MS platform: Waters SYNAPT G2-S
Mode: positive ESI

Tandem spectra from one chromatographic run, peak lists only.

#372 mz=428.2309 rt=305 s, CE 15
129.970 3
133.064 3
135.081 2
152.080 2
173.998 2
175.106 2
180.102 4
202.036 3
221.080 4
243.918 2
255.088 2
293.939 6
297.103 4
318.786 3
336.333 2
350.254 3
356.992 2
428.229 100

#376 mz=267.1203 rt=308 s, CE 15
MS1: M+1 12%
109.061 17
115.035 15
132.904 11
147.100 15
151.080 11
151.916 10
153.072 29
155.048 15
163.008 12
167.936 13
171.079 13
179.032 11
180.051 22
184.886 47
207.066 11
219.007 13
238.794 15
267.120 100

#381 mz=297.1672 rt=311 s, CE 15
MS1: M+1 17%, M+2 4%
133.914 47
134.982 59
153.019 47
167.063 68
175.003 53
177.056 90
177.896 68
179.031 58
179.990 51
197.060 59
200.945 47
208.124 100
214.986 53
216.007 51
221.026 58
238.136 49
249.118 69
280.019 69

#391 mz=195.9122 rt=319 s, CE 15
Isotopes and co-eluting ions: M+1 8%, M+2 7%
110.870 100
116.139 56
136.989 53
138.966 83
141.927 75
142.915 47
143.085 92
155.049 53
155.088 61
175.848 39
194.074 44

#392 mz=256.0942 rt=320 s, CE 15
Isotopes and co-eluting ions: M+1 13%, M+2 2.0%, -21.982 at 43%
106.039 36
133.906 37
135.916 63
136.933 29
140.070 36
141.921 39
147.015 22
150.909 27
150.919 58
170.104 69
170.135 22
174.903 82
174.933 28
181.103 100
198.933 36
202.038 30
220.122 39
224.199 49

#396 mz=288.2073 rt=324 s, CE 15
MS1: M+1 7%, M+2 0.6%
105.036 13
107.997 33
129.079 46
131.083 13
132.904 15
137.027 12
144.102 100
145.105 67
145.110 19
160.969 15
168.918 17
189.025 14
189.974 12
228.127 24
228.135 29
235.169 16
247.034 14
288.208 42

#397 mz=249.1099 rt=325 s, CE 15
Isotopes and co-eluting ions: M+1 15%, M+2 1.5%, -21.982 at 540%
125.003 11
132.905 100
133.060 16
133.139 13
135.983 11
149.906 71
150.031 16
150.917 42
151.898 12
151.920 11
166.121 39
167.915 36
167.923 11
168.914 20
168.924 14
188.978 14
203.073 16
211.067 19

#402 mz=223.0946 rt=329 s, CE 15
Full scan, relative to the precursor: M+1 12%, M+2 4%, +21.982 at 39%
106.073 63
115.056 33
116.055 52
117.058 100
122.915 37
128.064 29
140.988 37
142.948 31
144.991 37
145.869 50
151.863 33
165.069 71
166.074 44
189.026 43
191.038 55
192.798 28
207.034 31
207.055 48

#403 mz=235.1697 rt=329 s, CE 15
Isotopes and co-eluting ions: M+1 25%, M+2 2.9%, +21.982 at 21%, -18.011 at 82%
107.053 48
117.958 20
132.904 100
133.082 37
133.911 67
134.907 31
137.138 30
149.907 35
150.916 56
151.921 27
152.906 21
154.906 22
160.053 39
161.103 22
168.924 21
177.910 29
215.085 19
219.085 53

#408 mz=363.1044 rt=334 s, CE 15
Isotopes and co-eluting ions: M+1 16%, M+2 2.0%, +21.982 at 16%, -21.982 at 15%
119.086 100
128.886 67
135.049 84
145.102 67
169.015 91
176.987 74
187.078 77
189.093 74
199.021 77
200.028 63
201.004 72
207.022 77
209.014 77
244.291 93
253.118 91
261.065 91
282.995 74
287.054 72

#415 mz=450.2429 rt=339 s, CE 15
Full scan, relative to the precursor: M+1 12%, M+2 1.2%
117.071 4
119.105 3
148.196 3
205.049 16
205.055 9
206.055 5
216.258 5
259.102 3
275.161 10
277.141 3
277.173 4
284.150 4
309.267 3
326.658 3
351.115 3
353.879 3
381.463 3
450.242 100

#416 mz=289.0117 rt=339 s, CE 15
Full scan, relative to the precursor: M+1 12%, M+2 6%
115.056 37
122.104 35
128.064 35
137.109 57
139.015 35
148.924 61
159.991 39
171.043 49
182.038 57
188.016 100
189.015 47
192.980 34
209.054 39
226.080 47
230.097 37
238.148 51
244.113 42
245.075 39

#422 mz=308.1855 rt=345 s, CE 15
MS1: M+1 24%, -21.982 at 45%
123.044 29
136.929 11
147.081 84
149.095 12
165.086 12
209.874 100
210.876 18
210.883 32
225.095 13
226.164 11
227.883 36
230.088 11
236.865 13
245.096 14
248.112 13
250.899 36
251.900 13
294.278 14

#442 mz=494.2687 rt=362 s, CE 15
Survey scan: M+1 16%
107.052 69
119.088 90
137.061 82
151.995 67
173.061 80
198.015 65
202.172 80
244.022 69
244.981 100
260.014 71
285.154 90
285.184 63
313.014 71
315.150 88
318.107 63
321.196 67
344.128 84
450.190 66

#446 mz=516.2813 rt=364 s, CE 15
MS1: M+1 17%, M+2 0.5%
153.073 2
162.092 4
165.093 5
175.075 3
209.131 3
223.149 3
227.144 2
295.151 3
319.246 5
322.137 3
337.250 3
338.255 2
341.158 9
341.232 2
397.339 2
462.264 6
480.272 2
516.283 100

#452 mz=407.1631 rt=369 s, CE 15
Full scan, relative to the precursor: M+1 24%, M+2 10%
153.020 4
235.166 7
239.074 4
267.064 9
268.072 25
271.058 15
285.075 18
295.058 6
296.063 5
296.069 6
297.040 4
299.054 11
299.064 5
313.073 10
329.102 100
330.102 13
331.106 7
351.127 4

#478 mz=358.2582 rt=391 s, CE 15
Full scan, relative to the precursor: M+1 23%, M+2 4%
103.057 60
121.061 58
123.117 56
129.080 82
130.090 44
132.012 75
133.093 52
147.080 44
167.072 69
178.064 48
181.099 59
209.096 46
213.129 57
217.104 44
222.094 44
235.074 70
245.052 45
358.258 100

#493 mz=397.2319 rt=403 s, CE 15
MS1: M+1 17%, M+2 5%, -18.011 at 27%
107.049 100

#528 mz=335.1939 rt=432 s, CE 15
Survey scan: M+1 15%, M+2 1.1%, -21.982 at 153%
105.067 86
109.101 85
119.084 100
128.066 64
134.094 74
153.072 76
154.079 62
175.109 64
179.041 92
207.116 59
211.151 81
213.873 52
215.872 79
219.075 55
221.106 71
263.200 62
278.168 64
321.264 69

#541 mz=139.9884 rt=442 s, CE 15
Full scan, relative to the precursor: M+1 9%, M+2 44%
108.653 88
127.054 56
133.115 100
134.054 47

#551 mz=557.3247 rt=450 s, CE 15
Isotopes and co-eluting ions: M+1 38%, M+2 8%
130.087 17
142.940 33
302.020 12
306.877 9
313.389 10
318.105 10
335.227 19
336.219 11
339.397 9
360.109 9
380.273 23
421.179 10
438.290 44
438.298 98
439.305 27
461.283 10
508.355 9
557.331 100

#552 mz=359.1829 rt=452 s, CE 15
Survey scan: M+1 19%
106.083 93
108.056 56
112.970 63
145.026 46
165.075 44
189.072 63
205.075 74
219.103 52
239.109 52
243.138 50
255.034 57
269.186 44
285.172 59
300.161 63
303.155 67
316.200 52
323.216 63
359.180 100

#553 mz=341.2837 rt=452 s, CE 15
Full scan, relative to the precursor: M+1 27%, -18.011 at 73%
106.072 61
109.982 47
126.026 100
151.059 53
154.077 94
156.049 86
175.927 65
177.125 45
192.064 61
211.070 51
215.017 51
219.102 69
226.120 57
231.172 73
238.035 63
240.231 67
280.175 49
295.087 53

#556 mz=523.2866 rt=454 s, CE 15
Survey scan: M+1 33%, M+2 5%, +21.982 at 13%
155.156 24
186.916 15
257.122 16
321.147 16
331.996 29
347.187 16
347.214 41
347.253 100
347.259 47
348.257 77
354.018 22
373.121 21
410.235 28
445.385 25
483.976 23
484.768 33
493.305 31
499.095 16

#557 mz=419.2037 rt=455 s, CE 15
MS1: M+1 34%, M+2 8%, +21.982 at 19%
110.975 49
113.073 96
132.015 82
143.013 51
147.115 49
164.152 46
164.860 58
185.132 58
214.976 100
215.143 73
221.086 78
237.124 47
269.104 71
269.189 49
329.216 44
354.070 58
361.241 53
382.407 49

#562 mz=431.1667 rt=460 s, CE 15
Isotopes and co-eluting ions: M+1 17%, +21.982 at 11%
105.070 52
132.103 87
154.979 65
169.100 100
207.139 35
217.049 56
241.156 44
242.996 81
307.022 37
309.104 37
321.261 39
321.994 46
349.281 41
360.750 48
375.210 39
386.276 56
391.110 56
428.939 48

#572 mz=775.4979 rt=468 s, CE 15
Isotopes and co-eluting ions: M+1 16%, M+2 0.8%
243.940 52
392.967 55
393.712 50
399.789 55
416.777 50
441.182 75
470.337 70
539.261 59
548.953 48
633.402 75
637.316 100
648.132 45
655.729 70
663.595 84
708.353 48
710.334 48
735.573 48
741.226 66

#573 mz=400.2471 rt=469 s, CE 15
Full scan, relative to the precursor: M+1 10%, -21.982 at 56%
121.101 12
151.078 31
184.916 14
189.006 12
210.024 17
240.185 12
240.839 12
260.931 40
265.111 17
283.805 26
290.813 17
292.815 64
322.143 20
328.171 18
331.146 13
356.818 28
360.036 13
400.248 100

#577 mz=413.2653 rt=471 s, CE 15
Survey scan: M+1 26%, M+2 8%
145.101 67
153.070 59
177.022 70
189.002 47
201.169 50
220.943 77
221.132 63
339.275 87
339.744 67
354.220 90
355.214 67
368.355 50
375.007 100
399.125 53

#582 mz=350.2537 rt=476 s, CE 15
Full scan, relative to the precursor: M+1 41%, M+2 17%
115.095 35
144.123 43
154.053 38
171.119 55
197.029 47
204.805 39
229.010 29
236.845 47
243.171 100
244.080 57
249.086 33
270.867 35
274.942 45
288.894 49

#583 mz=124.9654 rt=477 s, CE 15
107.059 100

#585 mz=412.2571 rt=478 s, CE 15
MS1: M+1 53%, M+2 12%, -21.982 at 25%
100.966 6
119.088 5
147.936 8
177.942 4
179.993 13
185.134 6
230.186 5
235.084 6
245.133 8
249.019 4
265.242 7
288.697 4
321.934 7
331.208 4
339.863 5
347.730 5
364.451 10
412.255 100

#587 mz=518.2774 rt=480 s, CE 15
119.086 58
164.922 74
182.005 55
199.007 68
200.862 97
247.868 77
252.042 87
315.854 61
349.826 52
359.231 45
368.937 100
384.091 45
395.803 45
458.773 94
499.932 84
507.280 81

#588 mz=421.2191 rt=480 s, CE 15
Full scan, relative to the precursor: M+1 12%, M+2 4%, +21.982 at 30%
105.920 27
123.919 31
160.877 27
161.128 42
169.827 29
172.087 87
180.139 29
182.101 50
185.133 48
193.104 46
253.138 27
269.084 35
274.144 71
282.202 56
284.846 56
336.819 33
404.017 40
421.223 100

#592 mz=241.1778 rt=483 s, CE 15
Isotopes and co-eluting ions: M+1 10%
154.029 75
191.211 100

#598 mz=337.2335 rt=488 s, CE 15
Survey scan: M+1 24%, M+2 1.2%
130.069 46
175.996 39
197.094 78
208.045 68
233.771 68
235.167 66
252.839 100
278.322 37
280.159 44
284.907 71

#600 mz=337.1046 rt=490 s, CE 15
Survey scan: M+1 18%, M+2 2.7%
121.126 52
135.952 50
164.889 39
173.944 40
217.934 39
230.919 48
246.078 41
266.846 52
266.937 47
275.285 47
282.846 87
289.199 57
290.706 68
296.930 50
316.336 39
320.015 91
321.377 51
337.107 100

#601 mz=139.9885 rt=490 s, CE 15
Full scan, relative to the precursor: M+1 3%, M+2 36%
100.956 100
114.897 73
124.984 45

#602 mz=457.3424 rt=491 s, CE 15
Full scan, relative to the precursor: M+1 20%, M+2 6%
100.028 100
100.069 4
119.085 4
129.057 5
180.953 4
182.057 5
230.113 5
243.742 35
279.035 6
283.327 7
325.773 3
345.062 3
367.140 3
433.125 4
439.243 3

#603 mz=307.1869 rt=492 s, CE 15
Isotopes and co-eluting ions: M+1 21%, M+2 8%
120.898 42
130.019 26
133.029 62
133.101 100
145.097 30
155.063 32
156.094 47
170.992 38
198.117 42
209.875 70
213.072 42
239.068 26

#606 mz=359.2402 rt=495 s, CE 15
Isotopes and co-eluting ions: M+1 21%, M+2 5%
109.011 1
231.891 1
269.249 1
359.240 100

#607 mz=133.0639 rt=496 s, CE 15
102.955 17
117.962 100
119.960 22
126.962 16

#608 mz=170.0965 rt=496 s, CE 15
106.510 27
117.052 100
129.070 27
130.065 62

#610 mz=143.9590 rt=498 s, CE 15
102.093 54
109.925 39
115.052 68
140.110 100

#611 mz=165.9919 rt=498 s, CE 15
138.055 26
148.133 100
149.072 18
154.056 15
164.071 28

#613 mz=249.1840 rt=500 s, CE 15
105.073 100
117.070 30
131.088 32
151.119 50
165.050 40
167.917 38
168.910 40
192.956 34
196.062 34

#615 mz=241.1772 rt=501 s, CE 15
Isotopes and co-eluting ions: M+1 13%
108.081 56
117.996 76
119.012 57
123.118 53
126.033 57
126.995 100
142.120 90
154.050 65
162.136 80
162.885 76
171.068 61
185.104 76
191.955 55
206.021 71
209.827 55
228.960 55
232.924 63
237.282 82

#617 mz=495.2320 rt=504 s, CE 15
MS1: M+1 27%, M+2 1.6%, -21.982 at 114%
128.979 33
158.965 44
184.068 36
200.926 65
211.152 40
227.182 31
247.205 37
284.822 46
311.826 29
312.050 27
323.093 50
334.146 46
363.217 40
390.272 94
435.252 100
444.770 44
458.227 50
481.263 87

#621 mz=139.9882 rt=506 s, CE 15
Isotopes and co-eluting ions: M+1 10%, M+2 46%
100.955 35
100.958 100
115.384 62
120.860 78

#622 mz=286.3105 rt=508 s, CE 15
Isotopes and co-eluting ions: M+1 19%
116.962 37
117.959 91
145.089 65
162.941 40
164.091 49
200.109 58
203.975 37
245.213 37
247.032 79
255.159 100
272.236 49
286.307 39

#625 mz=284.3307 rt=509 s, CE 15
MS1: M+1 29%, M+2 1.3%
114.040 12
124.834 9
144.081 7
156.867 9
174.864 11
183.094 8
186.973 8
198.178 8
200.786 9
202.766 11
209.079 7
218.882 8
239.138 44
263.890 9
268.731 11
273.203 12
278.316 8
284.332 100

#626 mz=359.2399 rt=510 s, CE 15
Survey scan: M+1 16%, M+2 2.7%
110.062 6
121.084 5
124.876 7
135.933 6
184.077 9
209.136 7
248.298 6
252.246 5
270.078 6
283.240 6
294.912 5
306.081 7
321.907 8
336.305 8
344.259 7
347.191 13
353.083 6
359.239 100

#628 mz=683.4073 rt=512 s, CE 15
156.810 12
157.040 16
280.933 11
310.309 12
421.688 20
460.482 19
462.824 12
463.253 10
470.713 12
496.281 12
497.148 15
565.821 12
592.646 12
642.311 14
663.689 17
664.714 15
665.968 19
683.404 100

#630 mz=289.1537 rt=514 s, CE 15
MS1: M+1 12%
110.930 85
129.067 42
153.026 71
154.068 45
159.997 71
160.075 44
160.116 42
160.162 69
160.850 39
177.137 47
241.023 51
249.160 62
272.118 100
274.754 47
280.259 53
281.232 80
282.727 49
284.076 44

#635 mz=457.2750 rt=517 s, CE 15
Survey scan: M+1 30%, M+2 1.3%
151.850 3
156.922 3
191.177 3
192.100 4
197.818 3
197.885 4
205.776 3
283.086 3
288.919 3
306.369 3
312.140 3
317.717 3
320.149 3
432.891 3
443.307 3
445.145 3
450.512 3
457.276 100

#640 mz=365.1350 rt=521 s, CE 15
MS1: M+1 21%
188.039 3
194.783 4
207.022 4
214.173 3
223.220 3
229.173 5
243.100 5
243.234 5
250.812 4
284.347 4
308.335 5
318.290 4
321.237 4
322.238 4
333.002 5
340.983 4
345.860 5
365.135 100

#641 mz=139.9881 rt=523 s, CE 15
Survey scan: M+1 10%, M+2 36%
123.066 100

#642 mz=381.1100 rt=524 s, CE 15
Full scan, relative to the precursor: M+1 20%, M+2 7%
102.967 73
126.993 59
142.937 56
180.166 52
289.085 100

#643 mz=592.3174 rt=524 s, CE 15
171.065 82
213.074 68
224.903 58
323.206 45
405.207 40
406.408 83
419.718 82
432.013 52
452.230 68
494.758 45
501.666 55
527.287 65
531.190 45
533.796 65
540.782 100
559.073 78
565.993 77
589.616 47

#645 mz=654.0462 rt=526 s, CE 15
125.881 1
348.216 19
390.721 1
407.200 2
425.109 1
448.376 1
450.767 2
471.771 2
572.309 1
572.343 1
581.320 1
610.686 1
613.005 1
625.359 1
633.220 1
636.338 2
636.486 1
654.048 100
